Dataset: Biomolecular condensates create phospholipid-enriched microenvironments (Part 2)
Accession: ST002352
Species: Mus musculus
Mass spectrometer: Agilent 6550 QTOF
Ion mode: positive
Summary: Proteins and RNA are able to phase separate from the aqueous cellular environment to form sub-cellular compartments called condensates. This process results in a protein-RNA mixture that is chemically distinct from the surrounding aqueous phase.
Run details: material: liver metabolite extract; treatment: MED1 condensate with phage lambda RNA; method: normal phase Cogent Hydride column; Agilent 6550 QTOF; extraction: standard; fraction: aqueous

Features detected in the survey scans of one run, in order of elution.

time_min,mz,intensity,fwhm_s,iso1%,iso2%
23.21,303.0,1.1e4,90,-,-
23.23,417.0,7.6e3,34,-,-
23.25,275.0,9.4e3,51,-,-
23.25,317.1,8.5e3,5,-,-
23.26,289.0,1.4e4,126,-,-
23.26,291.1,7.0e3,7,-,-
23.29,249.1,2.8e4,33,-,-
23.29,184.1,1.5e4,168,-,-
23.31,462.0,7.9e3,36,-,-
23.33,616.9,1.1e4,92,-,-
23.36,436.0,2.2e4,230,-,-
23.36,514.9,1.3e4,145,-,-
23.38,317.1,9.6e3,23,-,-
23.43,367.2,1.7e4,157,-,-
23.43,163.1,8.3e3,54,-,-
23.51,617.9,1.5e4,170,-,-
23.56,249.1,2.7e4,19,-,-
23.58,217.1,9.3e3,59,-,-
23.59,512.9,1.9e4,196,-,-
23.62,321.1,3.7e4,219,-,-
23.66,306.1,1.5e4,132,-,-
23.68,461.4,8.9e3,74,-,-
23.74,317.1,8.8e3,12,-,-
23.77,330.1,3.7e4,60,-,-
23.86,236.1,3.1e4,159,-,-
23.86,357.0,2.2e4,218,-,-
23.86,342.0,1.7e4,139,-,-
23.86,372.0,1.6e4,145,-,-
23.86,229.0,1.1e4,99,-,-
23.89,250.0,2.9e4,133,-,-
23.92,340.0,1.6e4,174,-,-
23.92,279.0,1.3e4,138,-,-
23.94,330.1,3.7e4,7,-,-
24.01,280.0,2.5e4,190,-,-
24.02,222.1,2.0e4,460,-,-
24.02,262.0,1.4e4,141,-,-
24.04,435.0,1.2e4,125,-,-
24.05,249.1,2.8e4,110,-,-
24.05,215.0,1.5e4,123,-,-
24.07,333.0,9.4e3,7,-,-
24.11,217.1,1.1e4,26,-,-
24.12,310.1,1.9e4,177,-,-
24.12,359.0,1.2e4,121,-,-
24.20,317.1,1.1e4,7,-,-
24.39,317.1,1.5e4,11,-,-
24.42,217.1,1.1e4,18,-,-
24.55,296.1,1.8e4,33,-,-
25.10,296.1,2.3e4,99,-,-
25.43,247.1,2.5e4,133,-,-
25.48,367.2,1.3e4,56,-,-
25.81,241.0,1.1e4,16,-,-
25.97,177.1,9.8e3,12,-,-
26.09,331.1,1.2e4,27,-,-
26.14,163.1,1.1e4,25,-,-
26.34,133.1,7.5e3,16,-,-
26.36,173.1,7.7e3,22,-,-
26.42,111.1,2.1e4,162,-,-
26.44,60.1,7.2e3,14,-,-
26.44,227.2,5.2e3,7,-,-
26.45,629.2,1.4e4,11,-,-
26.45,121.0,8.3e3,21,-,-
26.45,149.0,4.9e3,10,-,-
26.47,337.1,1.5e4,14,-,-
26.49,345.1,2.8e4,4,-,-
26.49,462.1,2.0e4,7,-,-
26.49,449.3,1.0e4,32,-,-
26.49,129.1,7.1e3,11,-,-
26.49,429.4,3.5e3,5,-,-
26.49,186.1,3.4e3,5,-,-
26.50,117.1,3.4e4,6,-,-
26.50,645.1,1.6e4,6,-,-
26.50,149.1,1.4e4,11,-,-
26.50,667.1,7.2e3,5,-,-
26.50,180.1,5.1e3,4,-,-
26.52,129.1,1.1e4,7,-,-
26.52,375.0,5.7e3,5,-,-
26.52,64.0,4.3e3,5,-,-
26.52,344.0,2.9e3,4,-,-
26.54,353.0,2.8e4,7,13,-
26.54,133.1,6.6e3,5,-,-
26.54,462.4,2.3e3,4,-,-
26.57,236.2,2.1e4,5,-,-
26.57,226.2,1.2e4,5,-,-
26.57,391.0,1.2e4,7,-,-
26.57,212.2,1.0e4,7,-,-
26.57,428.9,7.8e3,13,-,-
26.57,217.1,4.6e3,12,-,-
26.57,411.0,3.4e3,6,-,-
26.57,301.2,3.0e3,6,-,-
26.59,255.2,1.0e4,9,-,-
26.59,238.1,8.4e3,4,-,-
26.59,466.9,4.8e3,9,-,-
26.59,157.1,4.4e3,4,-,-
26.60,223.0,3.0e4,5,-,-
26.60,316.9,2.5e4,5,10,-
26.60,218.9,2.4e4,5,11,-
26.60,209.1,2.4e4,4,-,-
26.60,143.1,2.3e4,11,19,-
26.60,303.1,2.2e4,3,-,-
26.60,266.2,1.9e4,4,-,-
26.60,129.1,1.7e4,11,-,-
26.60,130.1,1.6e4,9,-,-
26.60,227.1,1.6e4,3,-,-
26.60,222.1,1.3e4,5,24,-
26.60,124.1,1.1e4,3,-,-
26.60,130.1,1.1e4,15,-,-
26.60,97.1,9.7e3,4,-,-
26.60,120.9,9.5e3,6,-,-
26.60,185.1,8.5e3,6,-,-
26.60,262.1,7.9e3,3,-,-
26.60,150.1,6.6e3,6,-,-
26.60,207.1,6.4e3,6,-,-
26.60,922.9,5.5e3,11,-,-
26.60,564.9,4.7e3,5,-,-
26.60,152.1,4.4e3,5,-,-
26.62,482.9,3.7e4,5,16,-
26.62,284.1,3.1e4,4,-,-
26.62,580.9,3.1e4,4,-,-
26.62,432.9,3.0e4,3,-,-
26.62,678.8,2.8e4,4,-,-
26.62,155.1,2.6e4,4,-,-
26.62,242.3,2.3e4,6,16,-
26.62,41.0,2.2e4,4,-,-
26.62,235.9,2.2e4,3,-,-
26.62,125.1,1.9e4,5,-,-
26.62,193.1,1.8e4,4,-,-
26.62,137.9,1.7e4,4,-,-
26.62,192.1,1.6e4,5,-,-
26.62,776.8,1.6e4,4,-,-
26.62,680.8,1.5e4,4,-,-
26.62,278.2,1.5e4,5,-,-
26.62,446.9,1.5e4,5,-,-
26.62,582.9,1.5e4,4,-,-
26.62,383.0,1.5e4,7,-,-
26.62,116.1,1.4e4,4,-,-
26.62,484.9,1.4e4,5,-,-
26.62,414.9,1.3e4,4,-,-
26.62,222.1,1.2e4,4,26,-
26.62,421.0,1.2e4,5,43,-
26.62,128.1,1.1e4,7,-,-
26.62,233.1,1.1e4,4,-,-
26.62,206.1,1.1e4,6,-,-
26.62,99.1,1.1e4,6,-,-
26.62,778.8,1.0e4,5,-,-
26.62,162.1,9.8e3,5,-,-
26.62,119.1,9.8e3,6,-,-
26.62,86.1,9.7e3,3,-,-
26.62,234.1,9.4e3,4,-,-
26.62,161.1,9.2e3,3,-,-
26.62,122.1,8.9e3,8,-,-
26.62,132.1,8.4e3,4,-,-
26.62,239.0,7.4e3,6,-,-
26.62,101.1,7.3e3,5,-,-
26.62,252.2,7.1e3,4,-,-
26.62,94.1,6.9e3,5,-,-
26.62,157.1,6.6e3,6,-,-
26.62,174.1,6.3e3,4,-,-
26.62,220.1,6.1e3,7,-,-
26.62,108.1,6.1e3,4,-,-
26.62,250.1,6.0e3,5,-,-
26.62,218.1,5.9e3,9,-,-
26.62,214.2,5.7e3,6,-,-
26.62,164.1,5.5e3,4,-,-
26.62,166.1,5.5e3,5,-,-
26.62,205.1,5.1e3,8,-,-
26.62,169.1,5.0e3,7,-,-
26.62,196.1,5.0e3,8,-,-
26.62,194.1,4.8e3,10,-,-
26.62,182.1,4.7e3,10,-,-
26.62,141.0,4.7e3,8,-,-
26.62,138.1,4.5e3,4,-,-
26.62,209.1,4.0e3,4,-,-
26.62,207.1,3.8e3,9,-,-
26.62,233.2,3.6e3,6,-,-
26.64,124.1,3.1e4,4,-,-
26.64,88.1,2.7e4,4,-,-
26.64,115.1,2.6e4,6,-,-
26.64,110.1,2.0e4,5,-,-
26.64,128.1,2.0e4,5,-,-
26.64,116.1,1.5e4,4,-,-
26.64,85.1,1.4e4,4,-,-
26.64,123.1,1.4e4,5,-,-
26.64,142.1,1.4e4,5,-,-
26.64,100.1,1.3e4,6,-,-
26.64,126.1,1.3e4,7,-,-
26.64,130.2,1.1e4,7,-,-
26.64,122.1,1.1e4,16,-,-
26.64,109.1,1.1e4,8,-,-
26.64,167.1,1.1e4,4,-,-
26.64,155.1,1.1e4,6,-,-
26.64,188.2,1.0e4,4,-,-
26.64,195.1,7.7e3,7,-,-
26.64,95.1,6.7e3,8,-,-
26.64,156.1,5.9e3,5,-,-
26.64,84.9,5.5e3,8,-,-
26.64,181.1,4.7e3,5,-,-
26.64,182.2,4.2e3,6,-,-
26.64,208.9,4.1e3,11,-,-
26.64,133.1,4.0e3,13,-,-
26.64,142.1,3.9e3,9,-,-
26.64,167.2,3.2e3,7,-,-
26.64,441.3,3.0e3,9,-,-
26.65,246.2,1.8e4,9,15,-
26.65,154.1,1.1e4,5,-,-
26.65,850.9,1.1e4,11,27,-
26.65,168.1,6.9e3,8,-,-
26.65,852.9,6.5e3,12,-,-
26.65,98.1,5.2e3,5,-,-
26.65,342.1,4.5e3,7,-,-
26.65,151.1,4.1e3,7,-,-
26.65,84.1,4.1e3,10,-,-
26.65,213.2,3.9e3,16,-,-
26.65,114.1,3.9e3,5,-,-
26.65,144.1,3.3e3,7,-,-
26.65,230.2,3.1e3,9,-,-
26.65,181.2,2.6e3,4,-,-
26.67,164.1,7.9e3,7,-,-
26.67,320.2,7.0e3,8,-,-
26.67,203.2,6.5e3,10,-,-
26.67,227.2,6.1e3,7,-,-
26.67,298.2,5.3e3,5,-,-
26.67,146.2,3.7e3,4,-,-
26.67,429.3,3.6e3,7,-,-
26.67,196.2,3.5e3,5,-,-
26.67,399.3,2.8e3,5,-,-
26.68,153.1,7.1e3,10,-,-
26.68,177.1,5.0e3,8,-,-
26.68,834.9,4.3e3,6,-,-
26.68,814.9,4.1e3,12,-,-
26.68,101.0,3.0e3,4,-,-
26.68,72.1,2.9e3,5,-,-
26.68,354.0,2.7e3,6,-,-
26.70,775.0,1.4e4,9,29,-
26.70,461.4,9.7e3,37,36,-
26.70,812.9,7.2e3,12,-,-
26.70,777.0,6.7e3,12,-,-
26.70,355.0,3.1e3,14,-,-
26.70,381.2,3.0e3,6,-,-
26.70,473.3,2.7e3,5,-,-
26.70,1105.0,2.6e3,5,-,-
26.70,215.1,2.4e3,4,-,-
26.70,316.2,2.0e3,4,-,-
26.70,317.1,1.7e3,4,-,-
26.72,105.1,2.1e4,5,-,-
26.72,737.0,1.6e4,10,29,-
26.72,88.1,1.1e4,7,-,-
26.72,384.0,1.1e4,21,22,-
26.72,739.0,5.5e3,7,-,-
26.72,149.1,3.9e3,6,-,-
26.72,315.2,3.7e3,5,-,-
26.72,113.1,3.6e3,5,-,-
26.72,273.2,3.6e3,8,-,-
26.72,796.9,3.4e3,6,-,-
26.72,401.2,2.7e3,6,-,-
26.72,42.0,2.5e3,7,-,-
26.72,357.3,2.3e3,4,-,-
26.72,314.3,2.3e3,5,-,-
26.72,373.3,2.2e3,4,-,-
26.72,330.3,2.2e3,5,-,-
26.73,383.3,1.7e4,16,23,15
26.73,153.1,9.2e3,6,-,-
26.73,259.1,8.0e3,8,-,-
26.73,180.1,8.0e3,7,-,-
26.73,759.0,6.6e3,9,-,-
26.73,116.1,6.4e3,5,-,-
26.73,191.1,5.2e3,10,-,-
26.73,343.3,4.5e3,7,-,-
26.73,371.2,3.8e3,8,-,-
26.73,297.2,3.0e3,7,-,-
26.73,291.1,2.7e3,6,-,-
26.73,1069.1,2.7e3,5,-,-
26.73,297.2,2.5e3,6,-,-
26.73,752.0,2.5e3,5,-,-
26.73,271.2,2.3e3,6,-,-
26.75,157.2,3.2e4,7,-,-
26.75,192.1,1.1e4,12,-,-
26.75,129.1,1.0e4,13,-,-
26.75,721.0,7.3e3,10,-,-
26.75,185.2,6.4e3,9,-,-
26.75,1067.1,4.7e3,7,-,-
26.75,429.4,4.1e3,6,-,-
26.75,301.2,4.1e3,8,-,-
26.75,235.1,3.8e3,7,-,-
26.75,231.1,3.7e3,6,-,-
26.75,383.3,2.9e3,6,-,-
26.75,1051.1,2.9e3,5,-,-
26.75,299.3,2.8e3,7,-,-
26.77,699.1,2.5e4,14,25,30
26.77,247.1,1.5e4,10,-,-
26.77,462.1,1.4e4,6,-,-
26.77,1029.1,7.6e3,10,45,-
26.77,433.2,6.8e3,5,-,-
26.77,187.1,5.1e3,7,-,-
26.77,421.3,4.9e3,10,-,-
26.77,109.1,4.4e3,5,-,-
26.77,89.1,4.3e3,8,-,-
26.77,355.3,3.1e3,8,-,-
26.79,350.2,2.0e4,8,-,-
26.79,449.3,1.5e4,20,31,-
26.79,991.1,1.4e4,15,38,-
26.79,1013.1,6.6e3,7,-,-
26.79,369.2,5.9e3,9,-,-
26.79,283.3,4.9e3,9,-,-
26.80,683.1,1.4e4,15,-,-
26.82,243.2,6.1e3,7,-,-
26.83,119.1,1.7e4,33,-,-
26.85,975.2,1.0e4,14,-,-
26.87,46.1,9.4e3,17,-,-
26.90,347.0,1.0e4,17,-,-
26.93,646.1,1.1e4,11,-,-
26.97,225.1,1.4e4,31,-,-
27.05,269.2,1.2e4,23,-,-
27.10,204.1,1.3e4,23,-,-
27.28,420.3,1.5e4,34,-,-
27.30,968.1,1.6e4,46,-,-
27.31,222.1,2.4e4,98,-,-
27.31,203.1,1.6e4,38,-,-
27.41,342.2,1.6e4,48,-,-
27.46,317.1,3.1e4,73,-,-
27.53,325.2,1.7e4,47,-,-
27.78,239.1,1.9e4,67,-,-
27.99,310.1,1.8e4,6,-,-
28.06,638.1,1.8e4,20,-,-
28.31,638.1,1.7e4,6,-,-
28.69,222.1,1.8e4,17,-,-
